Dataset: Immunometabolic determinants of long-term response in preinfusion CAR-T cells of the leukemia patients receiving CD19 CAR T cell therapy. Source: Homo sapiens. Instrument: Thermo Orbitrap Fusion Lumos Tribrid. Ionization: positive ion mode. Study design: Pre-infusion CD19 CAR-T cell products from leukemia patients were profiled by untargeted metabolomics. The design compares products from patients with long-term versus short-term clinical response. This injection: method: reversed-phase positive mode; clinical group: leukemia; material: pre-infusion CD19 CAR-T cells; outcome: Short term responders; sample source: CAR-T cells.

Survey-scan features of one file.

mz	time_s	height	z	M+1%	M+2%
472.443	152	1.7e5	-	-	-
355.044	152	1.6e5	-	-	-
118.943	153	1.1e6	-	-	-
138.066	153	1.8e5	-	-	-
126.055	153	6.9e5	-	-	-
224.068	153	2.9e5	-	-	-
115.112	154	2.4e5	-	-	-
357.048	154	2.0e5	-	-	-
113.034	155	8.8e5	-	-	-
127.039	155	8.3e5	1	10	-
114.055	156	6.1e5	-	-	-
125.036	156	7.8e5	-	-	-
521.137	156	3.6e5	-	-	-
123.117	156	3.3e5	-	-	-
113.107	157	8.1e5	-	-	-
136.076	157	4.6e5	-	-	-
127.039	157	7.9e5	1	11	-
178.283	157	3.2e5	-	-	-
104.042	158	5.8e5	-	-	-
115.075	158	3.0e5	-	-	-
124.039	159	7.8e5	-	-	-
139.050	159	4.7e5	-	-	-
105.048	159	1.3e6	1	7	-
113.034	159	9.8e5	-	-	-
126.055	159	7.0e5	-	-	-
155.082	159	6.2e5	-	-	-
159.065	159	2.1e5	-	-	-
371.066	159	1.7e5	-	-	-
163.050	159	1.6e5	-	-	-
104.042	160	1.4e6	-	-	-
202.001	160	4.3e5	-	-	-
149.023	160	2.1e5	-	-	-
286.010	160	1.9e5	-	-	-
140.071	160	2.1e5	-	-	-
116.107	160	2.1e5	-	-	-
181.026	161	5.3e5	-	-	-
211.992	161	3.3e5	-	-	-
191.034	161	3.3e5	-	-	-
207.011	161	3.2e5	-	-	-
123.117	161	2.9e5	-	-	-
202.033	161	2.0e5	-	-	-
127.039	161	8.1e5	-	-	-
179.017	161	6.5e5	-	-	-
207.032	161	2.6e5	-	-	-
289.075	162	8.3e5	1	10	-
145.041	162	6.6e5	-	-	-
201.991	162	6.3e5	-	-	-
381.035	162	3.0e5	-	-	-
184.028	162	2.3e5	-	-	-
194.989	162	2.1e5	-	-	-
395.999	162	2.0e5	-	-	-
204.973	162	2.0e5	-	-	-
298.023	162	1.8e5	-	-	-
222.984	163	1.3e6	-	-	-
167.023	163	7.2e5	-	-	-
202.997	163	6.7e5	-	-	-
420.074	163	6.0e5	1	19	-
287.079	163	5.0e5	-	-	-
211.033	163	4.6e5	-	-	-
221.976	163	3.9e5	-	-	-
239.987	163	3.5e5	-	-	-
305.090	163	3.2e5	-	-	-
299.030	163	1.3e6	1	11	8
307.038	163	8.4e5	-	-	-
103.036	163	7.6e5	-	-	-
185.034	163	7.4e5	-	-	-
405.109	163	5.6e5	-	-	-
267.080	163	5.1e5	-	-	-
183.038	163	4.9e5	-	-	-
218.005	163	2.1e5	-	-	-
193.023	163	1.8e5	-	-	-
316.033	164	6.6e5	-	-	-
197.027	164	2.2e5	-	-	-
141.066	164	8.9e5	-	-	-
367.046	164	2.6e5	-	-	-
274.955	164	2.2e5	-	-	-
129.066	165	6.7e5	-	-	-
165.055	165	4.2e5	-	-	-
127.075	165	3.3e5	-	-	-
305.041	165	1.8e5	-	-	-
344.028	165	1.7e5	-	-	-
182.081	166	1.4e6	1	20	-
113.107	166	6.5e5	-	-	-
327.008	166	6.3e5	-	-	-
136.076	166	5.5e5	-	-	-
123.044	166	3.4e5	-	-	-
390.112	166	1.9e5	-	-	-
212.955	166	2.1e5	-	-	-
282.051	167	5.9e5	-	-	-
113.034	167	9.9e5	-	-	-
266.998	167	2.0e5	-	-	-
371.129	168	5.4e5	-	-	-
178.287	168	3.2e5	-	-	-
202.089	168	2.0e5	-	-	-
118.943	169	1.2e6	-	-	-
126.055	169	6.9e5	-	-	-
113.964	170	8.5e5	-	-	-
270.975	170	1.7e5	-	-	-
285.010	171	8.9e5	-	-	-
127.039	171	8.7e5	-	-	-
113.107	172	6.9e5	-	-	-
114.055	172	5.9e5	-	-	-
130.050	173	7.2e5	-	-	-
178.285	173	3.6e5	-	-	-
113.034	174	8.8e5	1	6	-
124.039	174	7.3e5	-	-	-
113.107	176	7.2e5	-	-	-
118.943	176	1.2e6	-	-	-
226.060	176	1.9e5	-	-	-
371.066	177	1.6e5	-	-	-
135.945	178	1.1e6	-	-	-
116.966	179	8.6e5	-	-	-
178.283	179	3.2e5	-	-	-
118.943	180	1.2e6	-	-	-
113.107	180	8.5e5	-	-	-
123.117	180	3.2e5	-	-	-
152.997	180	1.8e5	-	-	-
120.056	180	1.7e5	-	-	-
127.039	181	8.2e5	-	-	-
283.048	181	4.0e5	-	-	-
471.441	182	4.0e5	-	-	-
371.079	182	4.9e5	-	-	-
164.948	182	2.9e5	-	-	-
140.070	182	1.8e5	-	-	-
138.066	182	1.7e5	-	-	-
132.102	183	1.1e6	-	-	-
613.159	183	3.5e5	1	29	-
322.077	183	2.2e5	-	-	-
113.107	183	7.6e5	-	-	-
149.045	183	6.6e5	-	-	-
140.034	183	2.4e5	-	-	-
308.082	183	2.1e5	-	-	-
374.081	184	5.4e5	-	-	-
137.132	185	1.2e6	-	-	-
125.036	186	6.6e5	-	-	-
224.068	186	3.0e5	-	-	-
504.108	186	2.1e5	-	-	-
268.978	186	9.1e5	-	-	-
126.136	186	4.9e5	-	-	-
113.034	187	8.4e5	-	-	-
116.966	188	8.4e5	-	-	-
178.283	188	3.1e5	-	-	-
145.061	188	2.2e5	-	-	-
118.943	188	1.1e6	-	-	-
113.107	188	7.0e5	-	-	-
114.055	188	6.0e5	-	-	-
106.992	188	3.5e5	-	-	-
125.056	188	2.4e5	-	-	-
200.972	189	3.0e5	-	-	-
124.039	189	7.7e5	-	-	-
116.966	190	8.1e5	-	-	-
137.132	191	1.1e6	-	-	-
125.036	191	7.5e5	-	-	-
124.039	192	7.0e5	-	-	-
151.112	192	2.4e5	-	-	-
132.121	192	1.8e5	-	-	-
138.066	192	1.6e5	-	-	-
145.068	193	4.1e5	-	-	-
371.066	193	2.0e5	-	-	-
355.044	193	1.8e5	-	-	-
137.132	194	1.1e6	-	-	-
110.060	194	5.6e5	-	-	-
128.071	194	3.2e5	-	-	-
232.056	194	3.0e5	-	-	-
419.140	194	2.4e5	-	-	-
244.049	194	2.1e5	-	-	-
226.048	194	1.8e5	-	-	-
213.185	194	1.6e5	-	-	-
124.076	195	8.5e5	-	-	-
113.034	195	8.1e5	-	-	-
359.064	195	3.6e5	-	-	-
419.093	195	2.0e5	-	-	-
411.085	195	2.0e5	-	-	-
310.034	195	1.6e5	-	-	-
130.050	195	7.2e5	-	-	-
178.284	195	4.1e5	-	-	-
287.008	195	3.6e5	-	-	-
142.086	195	3.2e5	-	-	-
123.117	195	2.9e5	-	-	-
189.089	195	1.7e5	-	-	-
114.055	196	5.8e5	-	-	-
115.050	196	4.5e5	-	-	-
224.068	196	3.5e5	-	-	-
258.055	196	2.8e5	-	-	-
156.066	196	2.4e5	-	-	-
413.123	196	2.4e5	-	-	-
202.089	196	2.1e5	-	-	-
127.112	196	2.4e5	-	-	-
242.011	196	1.8e5	-	-	-
116.966	197	8.1e5	-	-	-
126.055	197	6.6e5	-	-	-
143.082	198	1.5e6	-	-	-
137.132	198	1.2e6	-	-	-
135.945	198	1.1e6	-	-	-
127.039	198	8.5e5	-	-	-
124.039	198	8.2e5	-	-	-
429.089	198	6.7e5	-	-	-
129.055	198	2.2e5	-	-	-
113.107	198	7.1e5	-	-	-
371.124	199	4.7e5	-	-	-
